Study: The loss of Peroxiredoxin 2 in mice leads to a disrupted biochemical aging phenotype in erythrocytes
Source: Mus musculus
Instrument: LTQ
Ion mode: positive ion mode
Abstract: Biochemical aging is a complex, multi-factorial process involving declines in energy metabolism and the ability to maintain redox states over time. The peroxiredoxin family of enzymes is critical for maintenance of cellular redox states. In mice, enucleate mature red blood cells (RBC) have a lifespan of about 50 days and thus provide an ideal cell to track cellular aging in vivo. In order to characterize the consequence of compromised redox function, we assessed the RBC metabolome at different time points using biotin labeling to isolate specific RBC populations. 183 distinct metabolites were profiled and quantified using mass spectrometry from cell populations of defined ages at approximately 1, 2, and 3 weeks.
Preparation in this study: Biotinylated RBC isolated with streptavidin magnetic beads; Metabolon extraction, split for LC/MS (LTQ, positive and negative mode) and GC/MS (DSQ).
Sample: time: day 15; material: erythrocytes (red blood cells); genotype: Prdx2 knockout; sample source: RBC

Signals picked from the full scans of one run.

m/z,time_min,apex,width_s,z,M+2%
368.8,2.62,3.0e6,2,1,2
201.9,2.62,2.6e6,2,1,-
207.1,2.62,4.1e5,2,1,-
390.9,2.62,3.8e5,2,1,7
457.1,2.62,3.7e5,3,1,17
605.8,2.62,1.2e5,2,1,-
201.3,2.63,7.8e5,2,-,-
184.3,2.63,6.0e5,2,-,-
358.0,2.69,2.0e5,2,1,3
398.7,2.74,1.4e6,2,1,-
366.8,2.74,8.4e4,2,-,-
200.1,2.75,5.3e7,2,1,-
202.0,2.75,1.6e7,2,1,1
400.7,2.75,9.1e5,2,1,10
398.0,2.75,1.3e5,4,-,-
595.2,2.75,8.3e4,2,1,-
593.8,2.75,1.8e5,2,-,-
186.0,2.77,8.3e4,25,-,-
402.2,2.86,1.3e5,3,1,5
244.0,2.95,1.2e7,2,1,-
246.0,2.95,1.1e7,2,1,1
488.6,2.95,2.2e5,2,-,-
490.6,2.95,1.1e5,1,-,-
124.1,2.97,1.1e5,32,-,-
197.1,2.99,2.0e5,2,-,-
214.0,2.99,9.5e4,2,-,-
195.9,2.99,2.6e5,12,-,-
195.1,3.00,1.1e5,48,-,-
446.2,3.00,8.9e4,2,1,5
299.1,3.11,7.7e5,2,1,10
234.0,3.17,1.2e7,2,1,2
454.9,3.17,1.2e6,2,1,4
239.1,3.17,7.3e5,3,1,-
217.1,3.18,7.0e6,2,1,2
449.5,3.18,1.1e6,2,1,3
139.2,3.18,1.7e5,2,1,-
348.1,3.18,9.6e4,2,1,-
275.9,3.18,1.3e5,2,-,-
255.1,3.19,9.1e4,2,-,-
470.7,3.19,7.6e4,2,-,-
442.1,3.24,9.7e4,2,1,14
327.1,3.26,3.8e5,2,1,13
124.1,3.32,1.0e5,21,1,-
151.1,3.40,2.0e6,2,1,3
150.2,3.40,2.4e5,2,-,-
173.0,3.40,1.4e5,4,-,-
166.1,3.54,9.0e4,12,-,-
446.9,3.55,1.2e5,3,-,-
383.9,3.55,1.0e5,3,1,-
199.0,3.55,4.7e6,2,1,2
182.2,3.55,2.2e6,2,1,2
204.1,3.55,5.0e5,3,1,-
580.1,3.55,7.8e4,2,1,-
198.0,3.56,1.5e7,2,-,-
181.2,3.56,8.1e6,2,-,-
203.1,3.56,1.5e6,2,-,-
360.6,3.56,5.3e5,2,-,-
378.7,3.56,3.3e5,2,1,8
376.7,3.56,2.7e5,1,-,-
361.8,3.56,2.3e5,2,1,-
136.2,3.56,1.9e5,5,-,-
445.9,3.56,1.7e5,3,-,-
315.0,3.56,1.4e5,2,1,12
383.0,3.56,1.3e5,2,-,-
595.0,3.56,8.3e4,2,-,-
359.5,3.56,7.8e4,3,-,-
180.2,3.57,1.0e6,2,-,-
135.1,3.57,7.9e5,4,-,-
179.2,3.57,1.3e5,2,-,-
579.1,3.57,9.8e4,2,-,-
239.9,3.57,9.2e4,2,-,-
202.1,3.57,1.6e5,2,-,-
445.0,3.57,8.9e4,3,-,-
134.3,3.57,7.5e4,5,-,-
322.2,3.62,1.2e5,2,-,-
173.0,3.64,1.5e5,86,-,-
127.2,3.70,1.1e5,2,-,-
129.2,3.70,9.6e4,6,-,-
316.0,3.77,1.5e5,2,1,10
151.1,3.78,5.9e5,5,-,-
150.1,3.79,1.7e6,2,-,-
167.0,3.79,3.4e5,2,-,-
172.1,3.79,1.3e5,2,-,-
166.1,3.79,9.5e4,7,-,-
299.0,3.79,8.1e4,2,-,-
149.1,3.80,1.2e5,5,-,-
378.0,3.81,1.8e5,2,1,11
377.0,3.81,1.4e5,2,-,-
124.1,3.81,1.1e5,73,-,-
254.0,3.82,1.7e5,2,1,-
361.1,3.92,1.2e5,2,1,9
206.1,3.92,1.3e5,2,-,-
320.0,3.95,1.6e5,2,-,-
301.1,3.95,1.2e5,2,-,-
302.1,3.95,1.2e5,2,-,-
318.3,3.95,1.2e5,2,-,-
321.0,3.95,8.0e4,2,1,-
325.2,3.95,7.6e4,2,-,-
319.0,3.96,2.6e5,2,-,-
324.3,3.96,1.6e5,3,-,-
